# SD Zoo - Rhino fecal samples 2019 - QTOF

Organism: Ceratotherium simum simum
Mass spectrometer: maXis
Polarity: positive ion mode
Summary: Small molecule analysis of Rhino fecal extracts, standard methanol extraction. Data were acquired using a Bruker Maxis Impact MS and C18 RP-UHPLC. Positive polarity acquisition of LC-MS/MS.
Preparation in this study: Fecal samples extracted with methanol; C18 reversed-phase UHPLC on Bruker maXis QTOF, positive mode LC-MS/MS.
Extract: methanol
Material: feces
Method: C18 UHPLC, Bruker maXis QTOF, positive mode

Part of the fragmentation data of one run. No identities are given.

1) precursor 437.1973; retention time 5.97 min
big peaks (over 50%): [299.259]
mid-size peaks (10 to 50%): [193.085	297.244	437.192]
small peaks (up to 10%): [95.086	109.103	123.043	149.097	209.078	243.228	251.125	268.268	300.267	303.121]

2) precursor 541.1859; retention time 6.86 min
big peaks (over 50%): [193.049	221.044]
mid-size peaks (10 to 50%): [167.034	222.048]
small peaks (up to 10%): [123.043	149.059	153.054	165.054	168.037	179.035	181.083	194.053	295.153	539.275]

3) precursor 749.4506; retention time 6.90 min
big peaks (over 50%): [749.447]
small peaks (up to 10%): [123.042	133.088	137.056	138.065	149.097	177.087	177.112	251.122	255.124	291.232	329.160	401.184	441.207]

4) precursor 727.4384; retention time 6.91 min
big peaks (over 50%): [727.435]
small peaks (up to 10%): [133.087	137.058	181.085	209.079	209.114	219.125	223.096	255.118	295.151	309.165	329.152	337.163	365.162]

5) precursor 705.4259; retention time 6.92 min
big peaks (over 50%): [705.419]
mid-size peaks (10 to 50%): [123.042	133.086	137.059	195.101	197.078]
small peaks (up to 10%): [163.075	181.082	255.122	323.147	329.157	385.187	387.193	703.382]

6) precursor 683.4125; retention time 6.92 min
big peaks (over 50%): [683.410]
mid-size peaks (10 to 50%): [133.087	197.077]
small peaks (up to 10%): [123.044	123.079	181.081	211.095	237.109	311.151	323.149	337.163	681.352	681.415	681.465]

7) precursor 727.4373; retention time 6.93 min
big peaks (over 50%): [727.433]
mid-size peaks (10 to 50%): [137.057	181.085	209.080]
small peaks (up to 10%): [123.043	179.068	251.117	255.118	311.150	363.175	369.188	381.194	385.183	427.240]

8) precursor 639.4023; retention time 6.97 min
big peaks (over 50%): [639.406]
mid-size peaks (10 to 50%): [123.042]
small peaks (up to 10%): [123.079	137.058	181.085	237.115	238.120	267.121	281.136	295.151	323.145	325.160	339.140	351.181]

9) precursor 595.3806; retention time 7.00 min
big peaks (over 50%): [595.381]
small peaks (up to 10%): [123.044	165.088	181.087	193.082	235.129	237.107	243.120	279.125	293.136	323.148	509.277	593.307	593.346]

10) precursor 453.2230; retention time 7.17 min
big peaks (over 50%): [203.031	453.224]
mid-size peaks (10 to 50%): [181.051	393.203]
small peaks (up to 10%): [93.068	109.100	123.042	133.099	163.037	197.077	204.034	209.077	237.110	265.143]

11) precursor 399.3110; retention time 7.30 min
big peaks (over 50%): [399.307]
mid-size peaks (10 to 50%): [107.084	123.042	159.117	197.078]
small peaks (up to 10%): [119.087	123.121	135.117	137.056	147.115	161.133	165.054	183.063	237.109]

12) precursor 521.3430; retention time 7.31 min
big peaks (over 50%): [521.345]
mid-size peaks (10 to 50%): [184.072]
small peaks (up to 10%): [97.065	104.105	123.045	137.059	197.076	209.078	237.110	481.361	518.373	519.281	519.370]

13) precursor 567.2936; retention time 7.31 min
big peaks (over 50%): [565.370	567.295]
mid-size peaks (10 to 50%): [565.244]
small peaks (up to 10%): [123.041	137.057	179.068	193.083	205.082	207.106	237.111	267.119	277.131	281.139	534.259]

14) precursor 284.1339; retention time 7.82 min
big peaks (over 50%): [218.131	230.094	240.125]
mid-size peaks (10 to 50%): [190.099	195.091	196.098	204.114	210.116	216.095	231.120	232.129	238.113	239.136	252.125]

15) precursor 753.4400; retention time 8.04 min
big peaks (over 50%): [753.441]
small peaks (up to 10%): [123.042	137.057	197.078	209.080	237.110	251.131	253.140	255.121	279.120	341.156	441.207	750.541	751.472]

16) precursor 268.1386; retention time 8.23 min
big peaks (over 50%): [238.128]
mid-size peaks (10 to 50%): [195.091	196.100	202.099	203.107	209.108	210.113	211.121	216.097	217.121	223.106	224.125	231.117	239.137]

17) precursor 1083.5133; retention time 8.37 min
big peaks (over 50%): [535.271]
mid-size peaks (10 to 50%): [536.274	537.282]
small peaks (up to 10%): [538.286	549.251]

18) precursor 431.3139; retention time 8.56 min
big peaks (over 50%): [431.313]
mid-size peaks (10 to 50%): [97.066	147.116	197.079]
small peaks (up to 10%): [95.087	109.102	123.041	133.100	135.118	137.095	145.100	185.134	428.369	429.247]

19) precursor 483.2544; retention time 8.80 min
big peaks (over 50%): [481.365]
mid-size peaks (10 to 50%): [109.101	123.042	137.058	181.084	193.082	195.100	209.077	223.092	237.112	295.150	480.349	481.239	483.257]

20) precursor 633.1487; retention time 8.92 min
big peaks (over 50%): [633.148]
mid-size peaks (10 to 50%): [123.042	179.067	181.085	195.098	209.079	223.094	253.105	255.121	313.164	329.158	630.457	631.333	631.457]

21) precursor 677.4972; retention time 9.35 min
big peaks (over 50%): [677.495]
small peaks (up to 10%): [123.042	137.059	179.106	181.084	195.099	197.079	209.077	211.096	235.130	255.121	329.158	338.344	536.507]

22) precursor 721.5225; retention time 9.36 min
big peaks (over 50%): [721.523]
small peaks (up to 10%): [123.042	137.056	181.082	195.100	197.080	209.079	237.111	255.118	267.124	311.144	329.155	403.191	719.525]

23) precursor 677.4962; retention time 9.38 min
big peaks (over 50%): [677.496]
small peaks (up to 10%): [123.041	137.058	181.085	183.063	193.082	197.078	209.078	255.119	313.157	329.157	338.340	369.186	675.519]

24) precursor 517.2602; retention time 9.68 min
big peaks (over 50%): [123.041	237.108	255.119	515.442]
mid-size peaks (10 to 50%): [137.057	181.084	183.064	193.085	195.100	197.079	211.093	253.105	313.165	515.366]

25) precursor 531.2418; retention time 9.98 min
big peaks (over 50%): [123.042	137.057	197.079	255.121	529.459]
mid-size peaks (10 to 50%): [179.069	181.082	193.083	195.097	211.094	223.096	329.157	529.270	529.421]

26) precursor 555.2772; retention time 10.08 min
big peaks (over 50%): [123.042	137.057	181.084]
mid-size peaks (10 to 50%): [177.088	197.077	209.079	223.095	237.109	251.125	295.116	295.153	311.145	553.285	555.282]

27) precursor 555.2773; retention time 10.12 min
big peaks (over 50%): [123.041	137.057	181.083	197.077	237.111]
mid-size peaks (10 to 50%): [193.084	195.098	209.078	223.094	235.128	251.126	255.118	295.152	553.298]

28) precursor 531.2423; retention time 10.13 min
big peaks (over 50%): [123.042	197.078]
mid-size peaks (10 to 50%): [137.057	179.068	181.083	195.100	209.078	211.094	223.094	255.122	267.122	271.115	529.413	529.456]

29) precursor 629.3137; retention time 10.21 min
big peaks (over 50%): [123.043	181.083	195.099	209.079	255.120	329.158]
mid-size peaks (10 to 50%): [137.058	179.070	197.079	223.094	237.112	295.151	341.158	627.530]

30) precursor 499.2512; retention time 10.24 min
big peaks (over 50%): [123.041	137.058	181.084	195.098	237.111	255.121]
mid-size peaks (10 to 50%): [179.067	197.078	209.079	223.094	235.130	251.123	295.151	497.267]

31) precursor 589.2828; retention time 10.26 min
big peaks (over 50%): [123.041	137.058	181.083	197.078	255.120	329.157]
mid-size peaks (10 to 50%): [183.062	195.100	209.079	211.094	251.125	267.121	295.150	311.146]

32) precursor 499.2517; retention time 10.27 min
big peaks (over 50%): [123.042	181.084	255.120]
mid-size peaks (10 to 50%): [137.058	163.072	179.068	179.104	195.099	197.078	223.096	235.131	237.108	295.151	497.270]

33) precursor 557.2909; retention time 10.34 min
big peaks (over 50%): [123.042	181.084	197.079	237.111]
mid-size peaks (10 to 50%): [137.057	183.064	195.099	209.078	235.133	251.123	253.140	255.121	295.152	555.281]

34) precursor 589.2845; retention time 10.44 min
big peaks (over 50%): [123.042	181.084	197.078	255.119	329.159]
mid-size peaks (10 to 50%): [137.057	195.100	209.081	211.092	237.107	251.128	267.118	311.146	587.491]

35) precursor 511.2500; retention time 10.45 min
big peaks (over 50%): [123.042	209.078]
mid-size peaks (10 to 50%): [137.058	181.083	193.083	195.098	197.078	221.117	223.095	237.110	251.127	267.120	509.264	509.308]

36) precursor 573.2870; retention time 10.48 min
big peaks (over 50%): [123.042	181.083	255.122	571.504]
mid-size peaks (10 to 50%): [137.058	183.064	193.083	195.099	197.077	209.078	237.110	251.125	311.144	329.157]

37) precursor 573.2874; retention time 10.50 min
big peaks (over 50%): [123.042	137.058	181.084	195.101	329.157	571.506]
mid-size peaks (10 to 50%): [197.079	209.080	211.094	223.094	237.110	255.121	295.150	313.162]

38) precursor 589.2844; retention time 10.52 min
big peaks (over 50%): [123.040	137.058	181.082	197.079	237.111	255.121	329.155]
mid-size peaks (10 to 50%): [179.068	195.098	209.079	267.118	295.152	311.147	587.298]

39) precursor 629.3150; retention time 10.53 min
big peaks (over 50%): [123.042	181.085	197.080	237.110	329.156]
mid-size peaks (10 to 50%): [137.057	195.098	209.078	239.125	253.103	255.121	311.144	323.147	325.164]

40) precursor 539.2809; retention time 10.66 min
big peaks (over 50%): [123.042	537.262]
mid-size peaks (10 to 50%): [137.058	179.067	181.084	193.083	195.100	197.078	209.080	221.114	237.109	277.140	295.152	539.283]

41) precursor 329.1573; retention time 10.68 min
big peaks (over 50%): [123.042	255.121]
mid-size peaks (10 to 50%): [121.065	124.047	125.022	137.060	163.075	165.051	181.083	183.064	197.079	223.091	327.177	329.157]

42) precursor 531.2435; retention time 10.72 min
big peaks (over 50%): [123.041	255.119]
mid-size peaks (10 to 50%): [137.057	181.083	193.082	195.101	197.078	209.077	211.093	237.110	267.118	269.136	271.114	529.428]

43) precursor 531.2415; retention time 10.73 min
big peaks (over 50%): [123.042	197.078	255.119]
mid-size peaks (10 to 50%): [137.058	181.082	193.082	195.098	209.080	211.093	223.095	237.109	267.119	283.116	325.161]

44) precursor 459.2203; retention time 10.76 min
big peaks (over 50%): [123.042	137.058	181.083	183.062	255.119	269.135]
mid-size peaks (10 to 50%): [121.063	165.051	179.069	195.100	197.078	253.142	329.155	457.238]

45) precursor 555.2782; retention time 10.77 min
big peaks (over 50%): [123.042	181.083	195.099	209.079]
mid-size peaks (10 to 50%): [137.057	179.104	197.079	223.094	237.109	251.123	255.122	295.150	311.146	553.299]

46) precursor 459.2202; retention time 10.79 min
big peaks (over 50%): [123.042	137.057	183.062	255.120	269.136]
mid-size peaks (10 to 50%): [121.062	138.064	181.085	193.082	195.101	197.079	209.078	237.108	251.123]

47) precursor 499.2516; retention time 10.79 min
big peaks (over 50%): [123.042	181.084	237.111]
mid-size peaks (10 to 50%): [137.058	179.067	193.082	195.099	197.078	209.078	223.094	235.130	251.126	255.122	295.153]

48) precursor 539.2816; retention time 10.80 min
big peaks (over 50%): [123.042	181.083	195.097	237.110]
mid-size peaks (10 to 50%): [137.059	179.068	193.084	209.079	235.130	251.124	295.152	351.177	537.259	539.287]

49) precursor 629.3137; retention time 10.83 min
big peaks (over 50%): [123.042	181.083	329.158]
mid-size peaks (10 to 50%): [137.058	193.083	195.100	197.076	209.080	237.111	251.122	255.120	313.162	325.162	327.141]

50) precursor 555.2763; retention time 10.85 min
big peaks (over 50%): [123.041	181.083	197.079	237.109]
mid-size peaks (10 to 50%): [121.062	137.058	195.099	209.079	223.092	251.126	255.120	295.150	311.148	555.279]

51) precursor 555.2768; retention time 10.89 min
big peaks (over 50%): [123.041	137.058	181.083	237.109]
mid-size peaks (10 to 50%): [179.068	193.084	195.098	197.079	209.077	255.118	293.138	295.153	552.636	553.289]

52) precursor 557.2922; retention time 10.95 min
big peaks (over 50%): [123.042	181.083	195.100	197.078	223.092	237.111]
mid-size peaks (10 to 50%): [137.057	179.068	193.084	235.131	255.121	295.152	555.274	557.294]

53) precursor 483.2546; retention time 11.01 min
big peaks (over 50%): [123.041	181.084	223.095	237.109	295.152]
mid-size peaks (10 to 50%): [137.057	183.063	195.099	209.078	221.116	235.131	251.126	481.248	483.253]

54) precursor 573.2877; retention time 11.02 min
big peaks (over 50%): [123.042	137.058	181.082	195.099	237.110	255.121]
mid-size peaks (10 to 50%): [193.085	197.079	209.078	223.093	295.151	311.147	329.157	573.293]

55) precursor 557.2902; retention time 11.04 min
big peaks (over 50%): [123.042	181.084	237.111]
mid-size peaks (10 to 50%): [137.058	179.069	195.099	197.078	209.079	223.095	235.130	239.123	251.125	255.120	311.145]

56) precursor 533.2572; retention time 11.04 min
big peaks (over 50%): [123.042	137.057	197.078	255.121]
mid-size peaks (10 to 50%): [181.083	193.084	195.100	235.129	237.110	251.127	253.105	271.116	329.155	531.373]

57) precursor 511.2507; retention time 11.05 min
big peaks (over 50%): [123.042	209.079	237.111]
mid-size peaks (10 to 50%): [121.063	181.085	195.099	197.080	207.101	223.094	251.125	267.120	325.166	509.274	511.255]

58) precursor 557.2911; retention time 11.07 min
big peaks (over 50%): [123.043	137.058	181.085	195.101	237.109]
mid-size peaks (10 to 50%): [179.069	183.063	197.078	209.077	223.094	253.142	255.118	295.153	555.314]

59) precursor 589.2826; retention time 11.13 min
big peaks (over 50%): [123.041	137.056	181.083	195.099	197.079	329.155]
mid-size peaks (10 to 50%): [179.067	211.094	237.110	255.120	269.134	313.160	587.398	587.499]

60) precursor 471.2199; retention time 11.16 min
big peaks (over 50%): [123.041	181.084	209.078	223.094]
mid-size peaks (10 to 50%): [137.056	165.051	179.069	193.084	195.099	197.078	237.109	267.119	281.135	325.162]

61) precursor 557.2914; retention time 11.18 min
big peaks (over 50%): [123.042	181.083	195.100	237.111	255.120]
mid-size peaks (10 to 50%): [137.058	177.090	179.104	197.078	209.077	295.152	311.147	555.281	557.292]

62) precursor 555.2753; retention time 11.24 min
big peaks (over 50%): [123.042	181.084	223.093	237.109]
mid-size peaks (10 to 50%): [179.103	193.083	195.100	197.078	209.078	235.130	251.126	295.152	309.167	553.290]

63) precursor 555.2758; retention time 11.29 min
big peaks (over 50%): [123.042	181.083	237.111	295.151]
mid-size peaks (10 to 50%): [137.058	193.083	195.099	197.080	209.079	223.096	251.125	255.120	283.115	311.147]

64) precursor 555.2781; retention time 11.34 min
big peaks (over 50%): [123.042	181.083	237.109	295.151]
mid-size peaks (10 to 50%): [137.058	193.083	195.098	197.078	209.079	235.131	251.126	255.118	311.147	553.294]

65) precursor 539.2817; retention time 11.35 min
big peaks (over 50%): [282.280]
mid-size peaks (10 to 50%): [123.042	137.057	181.084	195.100	197.078	209.079	223.092	235.131	237.108	281.295	283.282	295.150	299.306]

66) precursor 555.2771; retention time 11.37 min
big peaks (over 50%): [123.042	181.084	195.099	197.078	237.108]
mid-size peaks (10 to 50%): [137.058	179.104	183.064	209.078	223.094	255.122	295.154	553.296	555.278]

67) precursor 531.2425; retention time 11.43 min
big peaks (over 50%): [123.042	181.084	255.119]
mid-size peaks (10 to 50%): [137.058	193.085	195.098	197.077	209.077	211.092	237.107	267.122	269.134	271.116	529.347]

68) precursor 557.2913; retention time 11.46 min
big peaks (over 50%): [123.042	181.083	195.099]
mid-size peaks (10 to 50%): [137.057	179.067	183.063	197.078	209.078	223.093	235.129	237.110	253.102	255.120	311.146]

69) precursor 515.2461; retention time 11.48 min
big peaks (over 50%): [123.042	181.083]
mid-size peaks (10 to 50%): [137.058	177.089	183.062	193.084	195.100	197.079	209.079	237.110	239.089	255.122	325.162	513.266]

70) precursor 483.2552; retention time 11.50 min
big peaks (over 50%): [123.042	181.083	209.079	223.094	237.110	295.150]
mid-size peaks (10 to 50%): [137.057	179.068	193.082	195.100	221.116	235.131	293.138	353.196]

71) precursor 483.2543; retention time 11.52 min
big peaks (over 50%): [123.041	137.056	181.083	195.100	223.095	237.109	255.120	295.152]
mid-size peaks (10 to 50%): [163.073	179.067	197.078	209.077	235.128	483.259]

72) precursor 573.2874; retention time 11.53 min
big peaks (over 50%): [123.042	181.083	195.097	197.078	237.110	255.121]
mid-size peaks (10 to 50%): [137.057	183.062	209.078	211.096	223.095	253.141	311.145	329.155]

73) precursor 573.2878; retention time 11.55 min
big peaks (over 50%): [123.042	181.084]
mid-size peaks (10 to 50%): [121.063	137.057	179.068	193.081	195.099	197.078	211.095	237.112	253.139	255.119	295.152	329.156]

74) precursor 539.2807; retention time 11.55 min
big peaks (over 50%): [123.041	181.083	193.083	195.099	237.111	282.280]
mid-size peaks (10 to 50%): [179.068	209.078	223.093	251.126	295.152	537.256	537.297	539.281]

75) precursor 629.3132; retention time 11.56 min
big peaks (over 50%): [123.041	137.059	181.083	195.101	197.077	237.110	255.121	329.157]
mid-size peaks (10 to 50%): [183.064	193.084	209.078	223.092	313.163	369.185]

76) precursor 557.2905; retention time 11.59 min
big peaks (over 50%): [123.042	137.057	181.083	195.098	295.152]
mid-size peaks (10 to 50%): [197.079	209.077	223.093	235.130	237.111	251.127	255.119	311.149	555.275]

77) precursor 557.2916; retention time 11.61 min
big peaks (over 50%): [123.042	181.083	195.099	197.079	237.110	255.120]
mid-size peaks (10 to 50%): [137.060	179.068	193.083	209.079	235.132	251.127	295.152	557.293]

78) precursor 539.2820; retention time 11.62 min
big peaks (over 50%): [123.042	163.073	181.083	195.099	223.094	235.131	237.109	282.279	295.152]
mid-size peaks (10 to 50%): [137.056	193.083	209.078	277.140	537.303]

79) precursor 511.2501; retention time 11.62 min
big peaks (over 50%): [123.042	181.082	193.084	197.077	209.078	237.109	267.118]
mid-size peaks (10 to 50%): [137.058	165.053	179.067	195.100	239.089	325.162	509.269]

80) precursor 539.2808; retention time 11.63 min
big peaks (over 50%): [123.042	181.083	195.099	223.094	237.111	295.150]
mid-size peaks (10 to 50%): [137.057	177.087	209.079	221.114	251.124	282.279	293.138	537.264]

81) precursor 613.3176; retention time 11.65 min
big peaks (over 50%): [123.042	137.057	181.084	237.109]
mid-size peaks (10 to 50%): [193.084	195.098	197.077	209.079	223.093	255.119	311.145	313.162	329.158	613.312]

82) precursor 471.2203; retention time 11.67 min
big peaks (over 50%): [123.041	181.085	209.078]
mid-size peaks (10 to 50%): [121.062	137.057	165.052	193.083	195.100	223.094	255.121	267.119	469.239	469.312	471.221]

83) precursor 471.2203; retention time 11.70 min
big peaks (over 50%): [123.041	181.083	209.078]
mid-size peaks (10 to 50%): [183.065	193.084	197.077	223.096	237.111	255.119	267.122	279.121	281.137	283.113	469.241]

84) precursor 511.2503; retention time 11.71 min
big peaks (over 50%): [123.042	209.078	237.112]
mid-size peaks (10 to 50%): [137.057	179.067	181.084	193.083	195.099	197.080	223.095	235.129	251.124	267.122	511.252]

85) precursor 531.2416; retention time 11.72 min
big peaks (over 50%): [123.042	137.057	181.085	197.078	255.119]
mid-size peaks (10 to 50%): [165.051	183.060	193.083	195.099	209.079	211.094	223.094	237.109	529.260]

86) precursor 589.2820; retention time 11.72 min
big peaks (over 50%): [123.042	137.058]
mid-size peaks (10 to 50%): [181.085	183.061	195.099	197.077	209.079	211.092	237.110	255.120	267.118	269.135	329.159	587.291]

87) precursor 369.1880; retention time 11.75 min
big peaks (over 50%): [123.041	181.083	237.110	369.187]
mid-size peaks (10 to 50%): [137.057	163.073	179.068	179.104	183.061	209.077	223.094	255.122	309.170	367.172]

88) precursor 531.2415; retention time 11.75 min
big peaks (over 50%): [123.041	137.057	181.083	197.078	211.093	255.119]
mid-size peaks (10 to 50%): [179.069	195.099	209.077	237.108	267.120	269.134	329.157	529.426]

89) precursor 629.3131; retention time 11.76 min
big peaks (over 50%): [123.042	137.059	181.085	197.077	255.121	329.155]
mid-size peaks (10 to 50%): [195.097	209.077	223.094	237.109	253.105	313.162	323.147	341.158]

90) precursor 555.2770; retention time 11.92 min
big peaks (over 50%): [123.042	181.083	197.078	237.109]
mid-size peaks (10 to 50%): [137.057	179.068	193.082	195.099	209.078	223.092	235.130	255.121	295.152	311.144]

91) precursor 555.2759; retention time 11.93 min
big peaks (over 50%): [123.043	181.083	195.099]
mid-size peaks (10 to 50%): [137.057	179.068	193.082	197.078	207.100	237.109	251.125	255.121	295.153	311.146	553.296]

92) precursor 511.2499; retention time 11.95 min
big peaks (over 50%): [123.042	137.057	181.081	209.078]
mid-size peaks (10 to 50%): [121.063	179.068	193.084	195.099	197.076	223.094	235.131	237.109	267.121	509.268]

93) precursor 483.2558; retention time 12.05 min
big peaks (over 50%): [123.042	181.083	195.098	209.079	235.130	237.110	295.150	481.258]
mid-size peaks (10 to 50%): [121.062	137.057	193.082	251.126	293.137	483.256]

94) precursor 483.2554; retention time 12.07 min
big peaks (over 50%): [123.042	181.084	195.098	223.095	237.108	295.149]
mid-size peaks (10 to 50%): [137.058	177.089	179.066	193.084	209.077	353.194	481.262	483.254]
